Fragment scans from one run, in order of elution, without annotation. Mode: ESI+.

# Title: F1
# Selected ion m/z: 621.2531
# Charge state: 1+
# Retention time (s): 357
60.007;0.058,66.077;0.058,72.003;0.075,121.065;0.088,126.117;0.069,203.967;0.068,
337.391;0.121,519.183;0.453,547.180;0.859,621.252;1.000

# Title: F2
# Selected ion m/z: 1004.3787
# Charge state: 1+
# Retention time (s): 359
85.029;0.059,121.065;1.000,163.039;0.642,225.075;0.078,325.091;0.246,525.264;0.039,
943.612;0.051

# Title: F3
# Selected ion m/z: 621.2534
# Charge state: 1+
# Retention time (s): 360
121.065;0.034,163.040;0.029,172.152;0.030,187.220;0.028,357.131;0.085,385.124;0.066,
441.192;0.036,487.157;0.044,515.152;0.149,519.184;0.448,547.179;0.834,570.338;0.031,
614.530;0.040,621.251;1.000

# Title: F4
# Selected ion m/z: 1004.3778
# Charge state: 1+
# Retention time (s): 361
85.029;0.034,121.065;1.000,129.055;0.037,163.039;0.724,165.055;0.057,225.076;0.060,
263.091;0.020,271.097;0.023,325.092;0.260,345.131;0.021

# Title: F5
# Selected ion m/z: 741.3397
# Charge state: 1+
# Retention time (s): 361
121.065;0.073,223.864;0.077,257.258;0.073,308.009;0.072,356.287;0.078,383.196;0.125,
561.253;0.102,603.271;0.128,741.337;1.000

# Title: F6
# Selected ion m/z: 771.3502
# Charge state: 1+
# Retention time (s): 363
121.065;0.180,164.070;0.065,200.107;0.080,232.133;1.000,260.127;0.052,338.174;0.064,
342.168;0.064,352.191;0.055,356.186;0.050,384.216;0.189,412.212;0.192,547.281;0.288,
727.356;0.058,771.346;0.399

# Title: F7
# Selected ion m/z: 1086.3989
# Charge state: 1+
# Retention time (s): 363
85.029;0.045,97.029;0.029,121.065;1.000,163.039;0.757,181.049;0.026,222.113;0.054,
239.069;0.030,257.081;0.096,325.092;0.260,395.149;0.061,464.171;0.065,566.218;0.035,
584.228;0.571,908.300;0.023

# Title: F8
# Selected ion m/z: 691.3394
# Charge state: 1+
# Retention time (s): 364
59.001;0.034,90.990;0.040,121.065;0.054,301.086;0.043,391.201;0.383,494.559;0.042,
511.261;0.150,554.247;0.061,691.336;1.000

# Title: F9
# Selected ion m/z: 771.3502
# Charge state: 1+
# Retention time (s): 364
89.079;0.063,98.899;0.077,121.065;0.209,232.133;1.000,260.129;0.106,306.211;0.076,
343.739;0.083,384.216;0.162,412.212;0.164,547.279;0.279,600.082;0.080,727.363;0.108,
745.970;0.117,771.347;0.500

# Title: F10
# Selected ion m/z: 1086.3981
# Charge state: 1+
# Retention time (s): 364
85.029;0.036,97.029;0.028,121.065;1.000,163.039;0.743,181.049;0.031,222.112;0.066,
239.070;0.031,257.081;0.083,325.092;0.274,395.149;0.058,464.170;0.062,566.217;0.033,
584.228;0.588,908.311;0.029

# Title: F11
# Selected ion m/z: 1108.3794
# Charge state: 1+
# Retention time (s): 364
120.889;0.031,203.119;0.026,254.000;0.031,405.771;0.042,672.869;0.041,697.210;0.203,
745.878;0.038,801.134;0.033,887.271;0.041,928.305;0.034,930.282;0.072,1048.356;0.041,
1076.353;0.631,1108.377;1.000

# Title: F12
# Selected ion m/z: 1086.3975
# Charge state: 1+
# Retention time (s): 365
85.029;0.039,121.065;1.000,163.039;0.766,181.050;0.035,222.113;0.049,239.070;0.044,
257.081;0.084,325.092;0.244,395.149;0.070,404.149;0.033,464.172;0.079,566.216;0.033,
584.228;0.574,908.315;0.028

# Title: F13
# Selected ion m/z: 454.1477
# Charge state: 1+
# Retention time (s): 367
59.021;0.034,73.072;0.035,90.995;0.042,123.999;0.045,188.976;0.042,206.827;0.042,
212.068;1.000,244.058;0.165,252.087;0.064,252.206;0.043,271.813;0.054,274.068;0.366,
454.148;0.125

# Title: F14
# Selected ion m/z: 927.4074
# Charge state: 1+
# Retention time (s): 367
121.065;0.106,164.071;0.037,284.128;1.000,390.170;0.159,422.195;0.030,464.208;0.276

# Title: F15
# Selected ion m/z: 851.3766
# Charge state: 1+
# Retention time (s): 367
121.064;0.080,136.121;0.068,236.091;0.682,284.127;0.146,334.126;0.079,342.132;0.143,
404.188;0.081,436.212;1.000,568.697;0.091,745.860;0.075,778.033;0.077

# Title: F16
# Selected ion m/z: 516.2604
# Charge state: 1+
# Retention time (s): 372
121.065;0.076,178.086;0.023,264.123;0.054,276.125;0.018,278.139;0.112,304.117;0.057,
322.128;0.877,378.189;0.018,442.186;0.043,516.259;1.000

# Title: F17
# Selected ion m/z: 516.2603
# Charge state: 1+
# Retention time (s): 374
121.065;0.071,123.867;0.019,157.851;0.018,158.113;0.017,264.122;0.065,278.138;0.119,
304.118;0.037,322.128;0.831,367.774;0.018,378.193;0.030,442.183;0.059,516.259;1.000

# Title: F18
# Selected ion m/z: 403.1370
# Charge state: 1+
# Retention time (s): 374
52.038;0.026,115.119;0.034,121.064;0.027,176.010;0.031,206.908;0.032,240.984;0.032,
296.855;0.038,331.209;0.055,353.096;0.061,357.131;0.330,385.125;0.397,403.136;1.000

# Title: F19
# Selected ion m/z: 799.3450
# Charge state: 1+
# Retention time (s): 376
121.065;0.192,197.791;0.071,293.125;0.066,344.116;0.067,369.180;0.070,423.192;0.104,
533.227;0.102,575.275;0.309,617.283;0.087,661.275;0.065,681.315;0.112,723.324;0.117,
755.353;0.248,799.343;1.000

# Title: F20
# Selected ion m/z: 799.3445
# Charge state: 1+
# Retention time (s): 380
93.009;0.072,104.025;0.059,106.077;0.066,107.919;0.057,121.065;0.134,127.899;0.064,
178.150;0.069,239.036;0.073,437.203;0.087,543.248;0.098,575.275;1.000,661.277;0.092,
755.352;0.087,799.344;0.525

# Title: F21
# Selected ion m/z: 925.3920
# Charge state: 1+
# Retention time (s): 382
100.022;0.030,121.065;0.159,272.128;0.033,310.145;0.099,336.123;0.032,474.190;0.076,
488.207;0.198,581.267;0.038,605.268;0.038,625.256;0.363,701.693;0.033,734.005;0.039,
745.315;0.152,925.391;1.000

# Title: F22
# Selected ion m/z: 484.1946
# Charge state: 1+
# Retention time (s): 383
128.905;0.038,151.150;0.032,168.067;0.035,260.126;0.902,282.134;0.202,304.115;1.000,
312.262;0.076,422.192;0.086,444.405;0.039,484.196;0.124

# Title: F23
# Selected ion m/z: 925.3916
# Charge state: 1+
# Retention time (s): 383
121.065;0.191,284.126;0.041,310.144;0.138,327.817;0.039,336.121;0.064,368.148;0.041,
473.699;0.043,474.190;0.117,488.207;0.172,502.187;0.039,565.236;0.055,625.255;0.334,
745.313;0.152,925.392;1.000

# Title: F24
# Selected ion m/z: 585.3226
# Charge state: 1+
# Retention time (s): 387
88.879;0.027,121.066;0.030,165.088;0.407,177.088;0.261,195.099;1.000,207.099;0.537,
253.141;0.046,271.152;0.044,283.151;0.403,301.162;0.084,411.084;0.031

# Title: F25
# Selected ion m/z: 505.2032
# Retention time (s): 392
121.065;0.044,143.047;1.000,144.050;0.386,161.057;0.028,195.003;0.459,302.138;0.153,
303.142;0.278,311.258;0.080,324.122;0.102,325.124;0.208,473.177;0.029

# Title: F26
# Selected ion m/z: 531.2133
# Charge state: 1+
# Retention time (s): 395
121.065;0.097,146.060;0.080,164.071;0.119,188.071;1.000,195.003;0.032,270.112;0.022,
337.119;0.078,351.133;0.325,379.128;0.033,457.174;0.136

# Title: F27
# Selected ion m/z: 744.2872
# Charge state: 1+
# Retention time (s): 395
121.065;0.049,254.117;0.077,270.112;0.169,376.155;0.061,400.138;0.025,418.159;0.031,
432.166;0.294,532.180;0.051,538.207;0.030,564.207;1.000

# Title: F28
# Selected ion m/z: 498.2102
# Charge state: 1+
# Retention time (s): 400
204.064;0.034,230.116;0.028,256.130;0.122,274.141;1.000,296.149;0.221,318.131;0.913,
436.210;0.080,498.209;0.117

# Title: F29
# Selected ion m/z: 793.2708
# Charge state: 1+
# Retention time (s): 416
121.065;1.000,163.039;0.190,313.106;0.028,325.092;0.059,331.118;0.054,349.128;0.103,
469.187;0.071

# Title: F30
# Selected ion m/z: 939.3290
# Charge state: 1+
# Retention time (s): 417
121.065;1.000,163.039;0.198,287.092;0.024,313.108;0.028,325.091;0.078,331.118;0.057,
349.128;0.140,469.186;0.211

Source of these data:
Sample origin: Osmanthus fragrans
Instrument: Orbitrap Fusion
Sample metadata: setting: botanical garden, adult live plants; material: leaf
Data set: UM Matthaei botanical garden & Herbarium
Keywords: Plant peptides
